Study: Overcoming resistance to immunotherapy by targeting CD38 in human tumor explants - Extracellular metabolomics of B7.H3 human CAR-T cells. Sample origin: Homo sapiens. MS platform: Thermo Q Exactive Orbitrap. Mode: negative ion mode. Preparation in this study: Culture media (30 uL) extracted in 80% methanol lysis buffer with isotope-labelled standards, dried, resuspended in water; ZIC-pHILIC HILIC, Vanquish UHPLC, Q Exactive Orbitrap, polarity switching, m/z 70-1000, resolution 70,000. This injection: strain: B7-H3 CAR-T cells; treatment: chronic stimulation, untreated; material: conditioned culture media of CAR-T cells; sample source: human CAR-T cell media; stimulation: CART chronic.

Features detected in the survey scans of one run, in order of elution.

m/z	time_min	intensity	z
100.040	9.38	1.1e6	-
267.047	9.38	8.9e5	-
98.024	9.38	8.7e5	-
337.088	9.38	7.2e5	-
257.077	9.38	6.2e5	-
242.012	9.38	4.6e5	-
168.015	9.38	4.1e5	-
359.071	9.38	3.5e5	-
209.093	9.38	3.0e5	-
299.097	9.40	2.3e6	-
82.030	9.40	1.9e6	-
329.032	9.40	1.0e6	-
374.053	9.40	8.8e5	-
311.109	9.40	7.5e5	-
450.105	9.40	3.8e5	-
315.071	9.40	3.6e5	-
318.050	9.40	3.4e5	-
271.003	9.40	3.3e5	-
210.982	9.40	3.1e5	-
226.996	9.42	2.8e6	1
71.014	9.42	2.6e6	-
319.047	9.42	1.3e6	-
348.062	9.42	1.3e6	-
130.998	9.42	1.0e6	-
343.076	9.42	9.3e5	-
208.985	9.42	8.1e5	-
357.026	9.42	6.2e5	-
377.042	9.42	6.0e5	-
365.036	9.42	6.0e5	-
358.057	9.42	5.8e5	-
278.042	9.42	4.6e5	-
373.057	9.42	4.3e5	-
727.343	9.42	3.0e5	-
96.009	9.42	2.9e5	-
303.052	9.42	2.6e5	-
175.035	9.44	1.4e6	-
346.046	9.44	1.1e6	-
300.039	9.44	1.0e6	-
255.232	9.44	1.0e6	-
175.012	9.44	6.7e5	-
322.021	9.44	6.6e5	-
345.026	9.44	6.1e5	-
175.088	9.44	5.7e5	-
323.073	9.44	5.6e5	-
305.062	9.44	5.4e5	-
188.019	9.44	4.2e5	-
86.025	9.44	4.2e5	-
442.119	9.44	4.0e5	-
178.032	9.44	3.8e5	-
344.043	9.44	3.8e5	-
211.001	9.44	2.9e5	-
455.084	9.44	2.8e5	-
285.068	9.44	2.7e5	-
273.041	9.44	2.6e5	-
153.028	9.46	2.6e6	-
285.081	9.46	1.5e6	-
95.025	9.46	1.2e6	-
335.042	9.46	8.8e5	-
132.043	9.46	7.8e5	-
253.002	9.46	7.6e5	-
108.045	9.46	6.7e5	-
200.024	9.46	5.9e5	-
189.004	9.46	5.6e5	-
222.042	9.46	5.4e5	-
369.056	9.46	5.2e5	-
391.051	9.46	4.6e5	-
325.041	9.46	4.3e5	-
429.047	9.46	3.3e5	-
144.030	9.46	3.1e5	-
321.013	9.46	2.8e5	-
390.048	9.46	2.7e5	-
334.046	9.46	2.6e5	-
316.035	9.48	2.7e6	-
376.041	9.48	2.0e6	-
339.057	9.48	1.9e6	1
201.021	9.48	1.8e6	-
329.060	9.48	1.3e6	1
309.046	9.48	7.9e5	-
111.020	9.48	6.8e5	-
372.030	9.48	5.0e5	-
307.030	9.48	4.6e5	-
123.056	9.48	4.3e5	-
366.067	9.48	4.2e5	-
341.072	9.48	3.9e5	-
355.051	9.48	3.4e5	-
393.048	9.48	3.4e5	-
234.991	9.48	3.1e5	-
115.076	9.48	2.8e5	-
463.015	9.48	2.7e5	-
373.038	9.50	1.7e6	-
452.095	9.50	1.4e6	-
278.001	9.50	1.1e6	-
323.028	9.50	6.5e5	-
437.019	9.50	6.1e5	-
131.051	9.50	5.9e5	-
577.233	9.50	3.7e5	-
171.026	9.50	3.6e5	-
867.359	9.50	3.4e5	-
507.079	9.50	3.1e5	-
350.049	9.50	2.9e5	-
328.052	9.50	2.6e5	-
175.085	9.51	6.5e5	-
278.051	9.51	5.7e5	-
197.006	9.51	4.7e5	-
123.902	9.51	4.3e5	-
157.050	9.51	3.9e5	-
309.080	9.53	8.8e5	-
347.025	9.53	2.7e5	-
345.063	9.53	2.6e5	-
356.975	9.55	8.5e5	-
337.077	9.55	7.8e5	-
349.041	9.55	6.8e5	-
355.979	9.55	3.2e5	-
432.923	9.55	2.6e5	-
91.040	9.57	1.3e6	-
866.356	9.57	7.1e5	2
166.054	9.59	7.6e5	-
243.062	9.59	5.3e5	-
577.567	9.59	4.8e5	-
432.672	9.59	3.1e5	-
96.977	9.61	8.0e5	-
258.920	9.61	4.2e5	-
453.099	9.61	3.2e5	-
201.099	9.63	3.9e5	-
117.036	9.63	3.0e5	-
385.062	9.65	1.1e6	-
194.045	9.65	3.9e5	-
265.082	9.67	1.5e6	-
324.093	9.67	1.1e6	-
193.035	9.67	6.4e5	-
433.174	9.67	2.9e5	-
177.040	9.69	2.9e6	1
133.014	9.69	2.1e6	-
337.041	9.69	2.1e6	1
100.985	9.69	8.0e5	-
291.072	9.69	3.5e5	-
229.046	9.69	3.0e5	-
279.035	9.69	3.0e5	-
467.068	9.69	2.7e5	-
231.059	9.73	7.1e5	-
285.986	9.73	4.5e5	-
284.098	9.73	4.2e5	-
210.040	9.73	2.7e5	-
323.062	9.75	2.5e6	1
111.008	9.75	2.5e6	-
219.050	9.75	2.3e6	1
365.053	9.75	2.1e6	1
383.046	9.75	1.4e6	-
201.040	9.75	1.3e6	-
257.033	9.75	8.6e5	-
171.030	9.75	8.5e5	-
333.027	9.75	8.2e5	-
153.019	9.75	6.0e5	-
175.061	9.75	5.9e5	-
364.057	9.75	5.0e5	-
248.041	9.75	4.6e5	-
389.985	9.75	4.2e5	-
533.135	9.75	3.9e5	-
144.015	9.75	3.5e5	-
288.053	9.75	3.1e5	-
278.033	9.75	2.9e5	-
183.029	9.75	2.8e5	-
208.009	9.75	2.6e5	-
305.032	9.75	2.6e5	-
246.042	9.76	1.9e6	-
390.981	9.76	1.7e6	1
305.051	9.76	1.6e6	1
304.048	9.76	1.6e6	-
203.019	9.76	1.5e6	-
108.042	9.76	1.1e6	-
190.035	9.76	1.0e6	-
217.063	9.76	8.0e5	-
390.036	9.76	7.9e5	-
276.053	9.76	7.6e5	-
382.100	9.76	7.4e5	-
343.030	9.76	7.2e5	1
220.028	9.76	6.3e5	-
234.061	9.76	5.8e5	-
77.028	9.76	5.0e5	-
245.046	9.76	4.9e5	-
236.987	9.76	4.9e5	-
159.041	9.76	4.7e5	-
204.051	9.76	4.5e5	-
314.965	9.76	4.3e5	-
401.057	9.76	3.7e5	-
292.083	9.76	3.6e5	-
213.016	9.76	3.4e5	-
185.009	9.76	3.3e5	-
295.093	9.76	2.9e5	-
191.029	9.76	2.9e5	-
191.027	9.76	2.8e5	-
233.030	9.76	2.8e5	-
72.009	9.76	2.6e5	-
209.030	9.78	2.4e6	-
321.046	9.78	8.5e5	-
215.019	9.78	7.7e5	-
251.040	9.78	7.4e5	-
198.954	9.78	7.0e5	-
273.070	9.78	6.2e5	-
427.035	9.78	5.2e5	-
